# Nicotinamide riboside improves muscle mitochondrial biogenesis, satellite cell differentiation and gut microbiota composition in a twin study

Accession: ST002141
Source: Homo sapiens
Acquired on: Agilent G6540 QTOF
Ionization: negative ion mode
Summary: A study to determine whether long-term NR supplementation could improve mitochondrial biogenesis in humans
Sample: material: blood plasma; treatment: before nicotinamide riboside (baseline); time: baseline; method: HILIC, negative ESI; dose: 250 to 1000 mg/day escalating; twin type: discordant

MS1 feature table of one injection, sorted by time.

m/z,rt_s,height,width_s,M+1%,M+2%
589.002,339,9.3e2,6,-,-
502.996,339,8.7e2,7,-,-
338.998,340,9.9e2,5,-,-
404.999,340,8.6e2,9,-,-
386.992,340,8.4e2,11,-,-
452.994,340,8.3e2,23,-,-
302.990,340,8.2e2,13,-,-
542.996,340,8.1e2,15,-,-
438.997,341,9.1e2,35,-,-
322.995,341,8.1e2,8,-,-
450.992,342,1.0e3,7,-,-
562.994,342,8.3e2,12,-,-
668.999,342,8.1e2,26,-,-
306.997,342,9.3e2,13,-,-
713.004,342,8.3e2,29,-,-
625.000,342,8.2e2,18,-,-
508.986,343,9.0e2,5,-,-
465.002,343,8.5e2,3,-,-
356.994,343,1.1e3,9,-,-
632.998,343,8.8e2,15,-,-
315.042,344,8.6e2,9,-,-
510.996,344,8.1e2,18,-,-
388.999,345,1.2e3,20,-,-
398.994,345,8.9e2,3,-,-
648.998,345,8.1e2,10,-,-
430.997,345,9.3e2,18,-,-
464.996,345,8.9e2,5,-,-
732.998,346,8.1e2,6,-,-
797.010,346,9.5e2,19,-,-
515.000,346,9.3e2,6,-,-
442.994,346,9.1e2,14,-,-
480.994,346,8.5e2,14,-,-
482.997,346,8.3e2,13,-,-
827.009,346,8.2e2,6,-,-
587.008,347,1.1e3,9,-,-
583.001,347,9.4e2,26,-,-
444.988,347,9.2e2,29,-,-
534.996,347,9.0e2,25,-,-
530.997,347,8.7e2,13,-,-
857.009,347,8.6e2,12,-,-
568.994,347,8.3e2,22,-,-
340.998,348,1.3e3,4,-,-
391.001,348,1.2e3,7,-,-
324.993,348,1.1e3,73,-,-
135.030,348,1.1e3,4,-,-
468.997,348,1.1e3,18,-,-
590.996,348,1.1e3,27,-,-
226.995,348,1.0e3,13,-,-
436.994,348,1.0e3,3,-,-
396.992,348,9.9e2,12,-,-
334.996,348,9.4e2,12,-,-
320.999,348,9.3e2,8,-,-
466.996,348,9.3e2,28,-,-
571.000,348,9.1e2,15,-,-
592.999,348,9.1e2,24,-,-
380.996,348,9.1e2,12,-,-
756.998,348,8.5e2,24,-,-
621.000,348,8.5e2,19,-,-
228.992,348,8.4e2,6,-,-
304.991,348,8.4e2,7,-,-
476.988,348,8.1e2,7,-,-
416.996,348,1.1e3,7,-,-
406.993,348,1.1e3,10,-,-
350.992,348,1.0e3,8,-,-
368.996,348,9.7e2,10,-,-
370.993,348,9.7e2,15,-,-
404.996,348,9.0e2,6,-,-
494.988,348,8.8e2,12,-,-
386.997,348,8.6e2,6,-,-
650.994,348,8.5e2,5,-,-
811.000,348,8.4e2,25,-,-
623.002,348,8.3e2,13,-,-
496.998,348,8.3e2,11,-,-
542.997,348,8.2e2,21,-,-
508.992,348,8.1e2,17,-,-
292.988,348,8.1e2,10,-,-
394.986,349,1.0e3,14,-,-
680.997,349,8.6e2,15,-,-
382.997,349,1.0e3,13,-,-
547.000,349,9.4e2,18,-,-
180.989,349,9.1e2,15,-,-
250.995,351,1.1e3,7,-,-
366.995,351,8.6e2,11,-,-
881.011,351,8.4e2,4,-,-
400.997,351,8.3e2,10,-,-
552.994,351,8.9e2,9,-,-
268.985,351,8.8e2,6,-,-
423.003,352,1.2e3,16,-,-
318.988,352,1.1e3,17,-,-
634.998,352,8.3e2,28,-,-
520.996,353,8.4e2,11,-,-
452.999,353,9.0e2,17,-,-
418.991,353,9.0e2,6,-,-
432.996,354,9.5e2,21,-,-
525.003,354,9.3e2,7,-,-
286.994,354,8.4e2,13,-,-
516.999,354,8.2e2,10,-,-
372.994,354,9.8e2,3,-,-
186.104,354,9.4e2,18,-,-
532.997,354,9.4e2,61,-,-
458.993,354,8.9e2,21,-,-
629.001,354,8.4e2,9,-,-
530.994,354,8.3e2,11,-,-
384.998,354,8.3e2,10,-,-
572.998,354,8.2e2,18,-,-
490.995,355,9.8e2,17,-,-
424.990,355,9.7e2,9,-,-
618.994,355,8.5e2,15,-,-
440.998,355,8.5e2,7,-,-
356.998,356,1.3e3,9,-,-
473.000,356,1.1e3,31,-,-
259.001,356,1.1e3,50,-,-
368.991,356,9.6e2,19,-,-
202.997,356,9.2e2,4,-,-
388.992,356,9.1e2,17,-,-
396.998,356,8.8e2,13,-,-
306.998,356,8.3e2,18,-,-
360.991,356,8.1e2,6,-,-
437.001,357,1.2e3,13,-,-
770.997,357,8.3e2,12,-,-
400.989,357,1.1e3,7,-,-
294.983,357,1.1e3,3,-,-
494.998,357,9.6e2,8,-,-
434.996,358,1.2e3,18,-,-
665.001,358,9.4e2,23,-,-
671.000,358,8.6e2,37,-,-
677.007,358,8.1e2,5,-,-
785.002,359,8.5e2,8,-,-
242.989,359,9.6e2,22,-,-
464.997,359,8.8e2,17,-,-
725.000,360,8.5e2,6,-,-
284.998,360,8.3e2,10,-,-
318.991,360,8.1e2,6,-,-
571.002,360,8.7e2,4,-,-
228.990,360,8.4e2,8,-,-
356.992,361,9.3e2,5,-,-
256.986,361,8.4e2,18,-,-
426.993,361,8.2e2,16,-,-
554.998,362,9.9e2,31,-,-
314.989,362,9.7e2,21,-,-
478.995,362,8.3e2,34,-,-
536.997,362,9.1e2,23,-,-
334.991,362,8.2e2,11,-,-
300.994,363,1.1e3,31,-,-
420.996,363,9.9e2,21,-,-
697.005,363,9.7e2,6,-,-
508.998,363,9.6e2,2,-,-
406.996,363,9.5e2,25,-,-
402.998,363,8.6e2,24,-,-
540.994,363,8.1e2,13,-,-
276.995,364,1.1e3,7,-,-
294.987,364,1.0e3,7,-,-
332.998,364,9.9e2,16,-,-
598.998,364,9.8e2,26,-,-
706.997,364,9.3e2,16,-,-
342.987,364,8.2e2,12,-,-
376.989,364,1.1e3,56,-,-
488.994,364,1.0e3,21,-,-
304.997,364,8.2e2,9,-,-
394.987,365,9.2e2,12,-,-
372.998,366,9.4e2,9,-,-
666.997,367,9.9e2,13,-,-
386.987,367,1.3e3,9,-,-
422.994,367,9.1e2,6,-,-
396.999,367,8.8e2,4,-,-
412.997,367,8.4e2,6,-,-
753.000,368,9.1e2,12,-,-
370.999,368,9.0e2,5,-,-
609.007,368,8.8e2,8,-,-
336.993,368,8.2e2,7,-,-
438.994,368,8.2e2,10,-,-
286.991,369,1.1e3,6,-,-
384.990,369,8.7e2,10,-,-
436.993,369,8.2e2,21,-,-
358.997,370,1.2e3,10,-,-
616.998,370,8.7e2,43,-,-
485.001,370,9.6e2,23,-,-
268.986,370,9.5e2,18,-,-
350.993,370,9.2e2,17,-,-
531.000,371,8.6e2,24,-,-
456.996,371,8.4e2,36,-,-
537.000,372,9.4e2,5,-,-
731.001,372,8.1e2,26,-,-
356.992,373,9.1e2,6,-,-
579.001,373,8.6e2,7,-,-
629.004,373,8.2e2,10,-,-
408.994,373,1.0e3,32,-,-
344.985,373,1.0e3,12,-,-
508.989,373,8.1e2,9,-,-
400.997,374,1.0e3,6,-,-
594.992,374,8.5e2,12,-,-
462.994,375,1.1e3,18,-,-
460.993,375,1.0e3,13,-,-
450.993,375,1.0e3,10,-,-
350.992,375,1.0e3,4,-,-
388.989,375,9.0e2,6,-,-
378.995,375,8.8e2,6,-,-
561.003,375,8.3e2,5,-,-
308.999,375,1.1e3,33,-,-
466.998,375,1.1e3,7,-,-
474.998,375,9.4e2,9,-,-
442.998,375,9.2e2,22,-,-
522.999,376,1.2e3,21,-,-
285.990,376,1.1e3,2,-,-
356.998,376,1.0e3,9,-,-
512.998,376,9.7e2,45,-,-
394.989,376,9.6e2,14,-,-
687.002,376,9.4e2,50,-,-
382.997,376,9.4e2,17,-,-
640.989,376,9.1e2,8,-,-
262.995,376,8.6e2,10,-,-
392.983,376,8.5e2,9,-,-
376.993,376,1.2e3,8,-,-
294.988,376,1.1e3,32,-,-
448.999,376,1.1e3,19,-,-
374.991,376,1.1e3,18,-,-
567.001,376,1.1e3,10,-,-
318.987,376,1.0e3,12,-,-
488.999,376,1.0e3,20,-,-
432.997,376,1.0e3,14,-,-
612.999,376,1.0e3,15,-,-
281.036,376,9.9e2,4,-,-
384.995,376,9.8e2,20,-,-
565.000,376,9.5e2,31,-,-
472.997,376,9.5e2,21,-,-
392.999,376,9.5e2,4,-,-
220.988,376,9.5e2,19,-,-
470.994,376,9.4e2,52,-,-
368.993,376,9.4e2,5,-,-
362.988,376,9.4e2,10,-,-
694.998,376,9.2e2,9,-,-
331.995,376,9.0e2,2,-,-
549.000,376,8.9e2,21,-,-
336.992,376,8.9e2,10,-,-
480.999,376,8.7e2,21,-,-
291.002,376,8.5e2,7,-,-
426.985,376,8.4e2,7,-,-
582.996,376,8.3e2,18,-,-
611.000,376,8.1e2,29,-,-
500.998,377,1.0e3,28,-,-
300.995,377,9.4e2,6,-,-
386.995,377,8.6e2,4,-,-
504.998,377,8.5e2,32,-,-
563.000,377,8.4e2,30,-,-
559.000,377,8.3e2,15,-,-
775.001,378,1.1e3,2,-,-
538.996,378,9.6e2,29,-,-
400.994,378,8.2e2,4,-,-
299.920,378,1.1e3,5,-,-
360.995,378,9.5e2,26,-,-
284.999,378,8.7e2,18,-,-
622.993,379,8.4e2,20,-,-
506.992,379,8.3e2,16,-,-
649.009,379,8.3e2,6,-,-
372.994,379,8.2e2,20,-,-
410.990,379,8.2e2,18,-,-
456.992,379,8.2e2,15,-,-
350.992,379,1.3e3,18,-,-
614.995,379,1.0e3,23,-,-
547.003,379,9.0e2,15,-,-
536.996,379,8.6e2,21,-,-
428.997,379,8.4e2,6,-,-
903.005,379,8.2e2,11,-,-
809.004,379,8.1e2,13,-,-
434.996,380,1.0e3,23,-,-
601.001,380,9.8e2,16,-,-
278.990,380,8.8e2,5,-,-
579.007,380,8.6e2,9,-,-
438.997,381,9.7e2,11,-,-
653.004,381,8.6e2,13,-,-
477.000,381,8.8e2,5,-,-
482.995,381,8.7e2,16,-,-
186.104,382,8.8e2,11,-,-
592.995,382,8.6e2,8,-,-
352.993,382,8.4e2,7,-,-
679.002,382,8.3e2,45,-,-
488.990,382,8.1e2,6,-,-
334.994,382,1.0e3,34,-,-
492.997,382,8.9e2,19,-,-
390.999,382,8.4e2,13,-,-
550.993,382,8.4e2,7,-,-
346.997,383,9.2e2,8,-,-
392.999,383,8.9e2,5,-,-
378.991,383,8.6e2,12,-,-
388.990,383,8.6e2,8,-,-
291.084,384,1.3e3,7,-,-
513.003,384,1.1e3,4,-,-
597.003,384,8.5e2,32,-,-
1035.014,384,1.3e3,6,-,-
416.997,384,9.9e2,43,-,-
494.992,384,9.6e2,18,-,-
368.987,384,8.9e2,9,-,-
515.000,384,8.7e2,17,-,-
316.990,384,8.4e2,5,-,-
458.993,384,8.4e2,23,-,-
466.999,385,8.4e2,4,-,-
202.996,385,8.1e2,6,-,-
624.997,386,8.7e2,17,-,-
446.992,386,8.6e2,6,-,-
502.999,386,8.2e2,17,-,-
244.987,386,1.2e3,9,-,-
368.996,386,1.1e3,12,-,-
226.995,386,9.9e2,12,-,-
406.997,386,9.3e2,13,-,-
300.005,386,8.7e2,11,-,-
1057.003,386,8.4e2,9,-,-
484.996,386,8.2e2,12,-,-
1058.002,387,1.2e3,7,-,-
338.991,387,1.2e3,3,-,-
711.989,387,1.0e3,12,-,-
482.996,387,8.7e2,10,-,-
376.993,387,8.5e2,12,-,-
734.983,387,1.2e3,17,-,-
713.999,387,1.0e3,9,67,-
420.996,387,9.8e2,21,-,-
535.006,387,9.4e2,6,-,-
452.995,387,8.3e2,13,-,-
342.997,388,9.6e2,7,-,-
278.993,388,9.6e2,5,-,-
300.993,389,1.2e3,17,-,-
268.987,389,1.1e3,10,-,-
717.001,389,8.2e2,23,-,-
374.991,389,1.1e3,19,-,-
588.997,389,9.0e2,24,-,-
188.982,390,8.8e2,17,-,-
428.993,390,8.1e2,13,-,-
480.991,390,8.5e2,7,-,-
616.997,390,8.4e2,2,-,-
456.994,390,8.4e2,20,-,-
370.996,390,8.4e2,27,-,-
412.992,390,8.3e2,4,-,-
598.996,390,8.1e2,28,-,-
516.993,391,1.0e3,13,-,-
358.996,392,1.1e3,30,-,-
252.992,392,8.5e2,9,-,-
404.996,392,8.9e2,8,-,-
504.996,392,8.5e2,9,-,-
539.000,393,8.8e2,12,-,-
302.995,393,8.4e2,8,-,-
558.995,393,8.3e2,12,-,-
422.997,394,1.0e3,26,-,-
548.999,394,9.3e2,20,-,-
715.003,394,8.9e2,9,-,-
546.995,394,8.8e2,7,-,-
366.993,395,1.3e3,12,-,-
654.997,395,8.6e2,21,-,-
230.987,395,8.2e2,6,-,-
747.001,395,8.2e2,11,-,-
534.998,395,8.9e2,21,-,-
552.991,395,8.3e2,8,-,-
472.995,395,8.3e2,16,-,-
318.983,396,9.0e2,8,-,-
683.002,396,8.7e2,7,-,-
481.000,396,8.4e2,4,-,-
386.994,397,8.1e2,13,-,-
544.998,397,8.1e2,12,-,-
394.991,397,9.0e2,11,-,-
735.003,397,8.1e2,15,-,-
388.993,397,8.1e2,12,-,-
596.997,398,8.6e2,20,-,-
332.999,399,1.1e3,4,-,-
628.997,399,9.5e2,8,-,-
406.998,399,9.4e2,4,-,-
450.996,399,9.0e2,33,-,-
422.965,400,1.2e3,6,-,-
332.994,400,9.1e2,11,-,-
400.992,400,9.0e2,32,-,-
693.004,400,8.2e2,12,-,-
704.999,400,8.1e2,24,-,-
268.985,400,1.0e3,10,-,-
663.002,400,8.9e2,24,-,-
436.993,401,1.1e3,21,-,-
458.992,401,9.8e2,12,-,-
468.993,401,9.0e2,18,-,-
651.002,401,8.4e2,14,-,-
302.990,402,1.1e3,34,-,-
350.992,402,1.1e3,24,-,-
418.993,402,9.7e2,33,-,-
550.997,402,8.7e2,28,-,-
314.990,403,1.2e3,29,-,-
473.003,403,1.0e3,4,-,-
426.989,403,9.2e2,12,-,-
384.994,403,8.6e2,10,-,-
561.000,403,8.9e2,18,-,-
470.993,403,8.9e2,12,-,-
362.995,403,8.6e2,18,-,-
539.002,403,8.4e2,6,-,-
771.009,404,8.5e2,23,-,-
480.994,404,9.3e2,6,-,-
518.993,404,8.7e2,26,-,-
691.004,404,8.5e2,22,-,-
306.998,404,8.3e2,7,-,-
637.005,404,8.2e2,26,-,-
410.992,404,8.1e2,16,-,-
296.998,406,1.1e3,7,-,-
432.997,406,9.2e2,14,-,-
332.998,406,8.4e2,20,-,-
452.992,406,8.3e2,18,-,-
392.986,406,8.3e2,7,-,-
396.991,406,9.1e2,18,-,-
